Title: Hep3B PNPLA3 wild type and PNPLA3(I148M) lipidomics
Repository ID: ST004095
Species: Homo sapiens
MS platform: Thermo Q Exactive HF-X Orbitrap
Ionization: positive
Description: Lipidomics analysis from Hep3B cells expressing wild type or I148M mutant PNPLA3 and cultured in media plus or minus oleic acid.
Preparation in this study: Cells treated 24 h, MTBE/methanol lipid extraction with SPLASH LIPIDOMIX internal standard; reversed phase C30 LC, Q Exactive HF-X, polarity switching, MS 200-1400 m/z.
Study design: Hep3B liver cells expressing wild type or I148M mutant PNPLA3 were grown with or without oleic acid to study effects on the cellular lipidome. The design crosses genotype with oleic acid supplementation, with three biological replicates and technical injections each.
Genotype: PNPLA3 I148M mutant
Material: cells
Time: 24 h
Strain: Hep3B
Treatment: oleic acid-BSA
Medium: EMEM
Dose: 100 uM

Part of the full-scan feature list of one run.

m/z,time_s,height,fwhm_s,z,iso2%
1227.7565,586,5.3e6,7,1,29
1244.7824,586,2.4e6,7,1,34
1249.7375,586,2.2e6,6,1,27
788.5219,586,2.1e6,9,1,-
721.5859,586,1.6e6,12,1,-
780.4693,586,6.1e5,10,-,-
780.6377,586,5.7e5,11,-,-
897.4812,586,5.2e5,5,-,-
818.5075,587,7.2e5,9,-,-
820.5072,587,5.8e5,10,-,-
774.5686,588,1.7e6,26,1,-
750.5633,588,1.3e6,13,1,-
689.6283,588,9.5e5,12,-,-
689.6147,588,7.9e5,10,-,-
731.6011,588,5.3e5,14,-,-
688.4904,589,1.4e6,16,1,-
768.4926,589,1.3e6,18,1,28
325.2733,589,7.6e5,5,-,-
363.2889,590,1.0e6,9,1,-
339.2890,591,4.6e6,11,1,-
840.5735,591,3.5e6,8,1,19
387.2889,591,1.7e6,6,1,-
816.5737,591,1.7e6,11,1,-
730.4608,591,1.4e6,19,1,-
823.5471,591,1.1e6,8,-,-
730.4765,591,1.0e6,19,-,-
766.5365,592,1.0e6,12,1,-
1574.1018,592,7.8e5,6,1,-
838.5570,592,5.6e5,12,-,-
743.5400,592,5.3e5,55,-,-
799.5496,592,5.1e5,11,-,-
575.5028,593,7.3e6,7,1,8
852.5591,593,5.4e6,6,1,-
856.5846,593,3.9e6,13,1,18
1615.0797,593,1.2e6,7,1,64
214.5055,593,8.2e5,20,-,-
958.6001,593,5.9e5,5,1,-
826.5937,593,5.9e5,20,1,-
1787.1172,594,5.1e6,5,1,57
923.4966,594,1.7e6,7,1,-
